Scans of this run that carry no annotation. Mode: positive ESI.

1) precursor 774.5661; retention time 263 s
184.0730 183, 756.5539 506, 774.5591 1000

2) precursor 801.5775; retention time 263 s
59.0713 15, 184.0733 182, 185.0744 13, 195.0343 71, 463.1156 21, 642.5257 24, 660.5100 25, 757.5681 26, 765.5482 67, 783.5123 108, 783.5681 298, 783.6080 40, 792.6002 54, 801.5719 1000

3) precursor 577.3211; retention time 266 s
116.9688 53, 165.0858 94, 166.0932 94, 195.0355 307, 217.0169 414, 238.9989 1000, 239.0251 113, 293.2044 125, 293.2153 219, 383.2791 143, 517.2502 458, 517.3024 56, 536.2648 989, 554.2781 57, 559.3359 115, 560.4808 289, 577.3187 806

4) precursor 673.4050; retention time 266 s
116.9684 95, 184.0742 167, 195.0364 1000, 479.3226 70, 673.3990 509

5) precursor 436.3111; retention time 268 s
98.9761 26, 153.0529 50, 222.1574 23, 278.1835 35, 295.1921 34, 296.1991 22, 310.2131 27, 320.2297 27, 324.2252 39, 348.2693 24, 352.2574 29, 362.2820 24, 374.2721 55, 375.1010 24, 376.2890 560, 376.3236 30, 380.2857 34, 394.2997 47, 418.3432 66, 436.3108 1000

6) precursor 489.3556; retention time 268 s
59.0657 13, 163.0395 66, 195.0339 48, 295.0017 89, 341.0180 16, 403.3144 52, 429.3381 294, 447.3556 109, 489.3551 1000

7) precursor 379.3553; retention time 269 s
135.1164 50, 149.0240 189, 303.3047 43, 321.3147 125, 338.3416 1000, 379.3582 343

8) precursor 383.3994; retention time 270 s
69.0727 250, 81.0721 392, 95.0886 184, 105.0680 77, 109.0996 79, 121.1034 124, 133.1022 43, 224.1662 56, 243.1853 176, 338.3523 346, 383.3978 1000

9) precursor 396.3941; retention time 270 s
59.0638 1000, 149.0246 173, 338.3407 160, 379.2174 76, 396.3943 192

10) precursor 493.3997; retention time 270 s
59.0641 539, 81.0669 82, 363.3396 346, 375.2435 88, 392.2660 45, 452.2844 427, 493.3977 1000

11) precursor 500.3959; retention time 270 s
91.0579 85, 111.1215 188, 121.1003 147, 139.1094 105, 141.0536 53, 187.0582 122, 363.3423 85, 377.3395 433, 379.3569 1000, 379.3896 522, 381.3356 87, 387.3232 132, 407.3524 540, 440.2986 702, 440.3144 468, 444.3834 94, 449.3602 284, 449.3886 473, 483.2982 589

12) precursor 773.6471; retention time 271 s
376.2887 99, 436.3095 1000, 773.6440 679

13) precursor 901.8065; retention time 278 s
59.0634 9, 599.5017 26, 600.5120 37, 601.5145 133, 602.5220 227, 603.5209 78, 603.5412 65, 604.5438 178, 637.6849 9, 641.5346 28, 866.7610 11, 883.5363 29, 883.7628 11, 884.7759 44, 884.8074 15, 901.8057 1000

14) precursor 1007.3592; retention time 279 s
479.0838 31, 895.2360 333, 951.2944 219, 1007.3563 1000

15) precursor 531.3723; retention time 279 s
59.0673 1000, 496.4174 967

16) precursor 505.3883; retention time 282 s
57.0764 22, 71.0895 20, 135.0856 21, 137.0605 26, 139.0748 40, 151.0773 38, 151.0863 20, 177.0904 47, 181.0478 22, 193.1221 70, 207.1387 65, 221.1220 20, 221.1577 50, 235.1363 62, 235.1674 60, 245.1927 35, 263.2050 39, 277.2154 104, 287.1951 61, 301.2608 23, 305.2087 82, 305.2430 38, 319.2254 48, 333.2451 25, 333.2741 20, 347.2558 35, 361.2805 26, 375.2844 45, 385.3447 53, 389.3092 32, 399.3714 41, 403.3607 153, 417.3727 356, 427.3576 97, 445.3664 390, 505.3894 1000

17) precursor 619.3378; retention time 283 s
193.0440 169, 195.0341 127, 223.0564 1000, 241.0621 94, 241.1990 47, 271.2033 200, 279.1131 169, 335.1799 93, 397.0587 384, 431.1329 190, 431.1509 632, 453.1207 518, 501.1460 204, 501.1871 204, 509.1924 755, 509.2324 69, 559.1703 576, 560.1495 168, 560.1862 216, 565.2546 747, 617.3557 302

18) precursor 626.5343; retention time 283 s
223.0535 56, 279.1127 52, 336.1814 53, 453.1258 55, 454.1255 101, 509.1888 87, 510.1918 351, 513.1964 60, 514.1982 43, 565.2524 94, 566.2512 1000, 570.2557 42, 626.5276 60

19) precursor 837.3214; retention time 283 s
217.0184 276, 643.2934 995, 837.3236 1000

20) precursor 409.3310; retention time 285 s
57.0712 27, 71.0898 68, 84.0892 26, 85.1062 49, 99.1306 28, 116.9696 23, 137.0589 16, 149.0606 43, 151.0776 107, 153.0977 70, 157.0970 18, 163.0787 108, 165.0925 271, 173.1365 28, 177.0903 111, 177.0999 38, 179.1076 69, 181.0835 71, 193.1201 49, 195.0334 24, 195.0972 39, 205.1243 151, 209.1138 31, 219.1480 42, 233.1502 54, 237.1478 43, 247.1688 100, 251.1533 34, 265.1795 69, 279.1928 68, 293.2132 24, 307.2306 37, 321.2366 114, 373.3001 89, 373.3225 27, 409.3315 1000

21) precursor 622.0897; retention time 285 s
159.0797 52, 205.0408 51, 215.1430 84, 223.0518 348, 224.0547 73, 244.9975 48, 271.2059 193, 272.2082 64, 279.1149 268, 280.1207 85, 335.1792 242, 336.1808 128, 397.0608 101, 433.1567 137, 434.1588 79, 453.1234 368, 454.1271 181, 509.1873 1000, 510.1904 733, 565.2511 621, 566.2520 610, 620.3444 68

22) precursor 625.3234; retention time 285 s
223.0529 80, 271.2035 54, 279.1137 61, 335.1775 101, 453.1225 80, 457.1353 77, 509.1874 280, 512.1934 100, 512.2106 67, 513.1974 152, 565.2483 1000, 568.2532 90, 569.2584 144, 625.3243 910

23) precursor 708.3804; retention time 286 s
88.0766 117, 223.0535 10, 509.1717 7, 621.3073 139, 708.3815 1000

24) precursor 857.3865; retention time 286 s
195.0358 182, 237.0824 1000, 479.1884 51, 857.3958 476

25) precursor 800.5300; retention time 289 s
184.0733 254, 341.3079 152, 519.4029 60, 559.4399 162, 623.5062 88, 641.5162 683, 642.4127 46, 659.5293 289, 682.4472 244, 764.5276 232, 782.5473 1000

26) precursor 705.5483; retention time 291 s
59.0638 102, 184.0736 30, 186.0746 18, 195.0310 18, 195.0422 6, 374.1039 13, 561.3585 16, 603.3739 11, 644.3086 23, 645.2936 28, 687.4797 17, 687.5296 29, 705.5448 1000

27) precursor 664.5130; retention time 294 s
184.0731 42, 201.0418 48, 293.2103 246, 337.2724 258, 367.2477 224, 629.4794 1000, 647.5104 46, 664.5179 436

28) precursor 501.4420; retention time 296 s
59.0647 678, 69.0739 57, 99.0472 68, 111.1156 120, 148.0125 83, 165.0907 381, 166.0946 103, 175.0352 181, 360.3518 87, 364.3235 326, 364.3379 131, 441.3458 288, 457.3617 293, 468.3902 49, 499.7633 51, 501.4422 1000

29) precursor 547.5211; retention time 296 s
210.1876 480, 227.2147 149, 427.0155 59, 445.3698 106, 465.3742 31, 487.3733 95, 506.3615 32, 529.3569 33, 530.4965 138, 547.5217 1000

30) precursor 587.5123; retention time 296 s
195.0345 432, 250.1760 1000, 468.9536 171, 527.3369 182, 527.3855 91, 528.3643 91, 546.3337 277, 587.5063 657

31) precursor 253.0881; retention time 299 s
59.0646 459, 116.9689 774, 134.9784 60, 195.0373 1000, 253.0918 82

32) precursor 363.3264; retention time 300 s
57.0738 76, 116.9664 73, 119.0858 74, 119.0965 147, 121.1070 111, 151.1099 124, 153.0897 125, 195.0344 400, 217.1922 199, 363.3260 1000

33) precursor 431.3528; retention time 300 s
116.9688 211, 134.9774 39, 151.0746 51, 167.0707 139, 195.0360 649, 237.0842 920, 413.3396 37, 431.3527 1000

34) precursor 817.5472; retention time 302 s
163.1149 193, 179.1078 319, 184.0743 266, 185.0737 76, 195.0014 118, 195.0371 214, 196.0383 45, 219.1741 859, 308.1225 70, 346.1794 44, 364.1832 152, 364.2010 67, 470.2253 279, 526.2916 447, 576.2603 98, 576.2895 42, 582.3553 186, 623.4954 66, 632.3374 345, 645.4884 130, 645.5181 45, 688.3961 1000, 744.4574 525, 744.4903 64, 787.4893 49, 799.5762 66, 800.5283 436, 800.5604 166

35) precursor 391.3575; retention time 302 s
113.1371 58, 116.9678 115, 125.0617 115, 149.0233 1000, 167.0334 118, 195.0344 271, 196.0392 139, 197.0409 141, 373.0566 56, 391.3591 710

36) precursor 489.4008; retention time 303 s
59.0625 122, 59.0738 30, 59.0825 10, 138.1087 15, 165.0901 173, 182.1052 17, 195.0381 72, 295.1306 176, 429.3475 80, 429.3709 226, 431.3571 213, 447.3921 27, 471.3861 167, 489.4016 1000

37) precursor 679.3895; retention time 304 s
59.0641 757, 217.0179 1000, 485.3661 320, 619.1862 271, 619.3039 677, 677.2176 142

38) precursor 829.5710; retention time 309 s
59.0633 16, 116.9736 6, 121.0980 7, 184.0715 16, 195.0359 12, 337.2921 15, 361.2683 24, 389.3077 53, 635.1758 33, 643.5316 6, 644.5297 36, 646.4781 9, 670.5602 20, 688.5579 12, 742.4258 6, 742.4542 38, 749.5823 10, 769.2966 13, 811.2035 7, 811.5312 39, 811.5745 10, 811.6091 55, 826.8993 14, 826.9642 20, 829.5643 1000

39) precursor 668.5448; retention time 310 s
227.1274 93, 277.2122 129, 293.2101 53, 339.2880 389, 351.2526 253, 437.3654 43, 461.4023 89, 493.3750 80, 493.4000 183, 493.4251 46, 509.3687 47, 533.4192 977, 605.4784 102, 615.4991 634, 615.5389 77, 633.4979 52, 633.5231 434, 668.5432 1000

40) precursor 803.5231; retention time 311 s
184.0741 213, 337.2755 52, 785.5201 74, 785.5892 1000, 803.5317 555

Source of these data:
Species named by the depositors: Homo sapiens/Rattus norvegicus
Method: QTOF positive mode
Study: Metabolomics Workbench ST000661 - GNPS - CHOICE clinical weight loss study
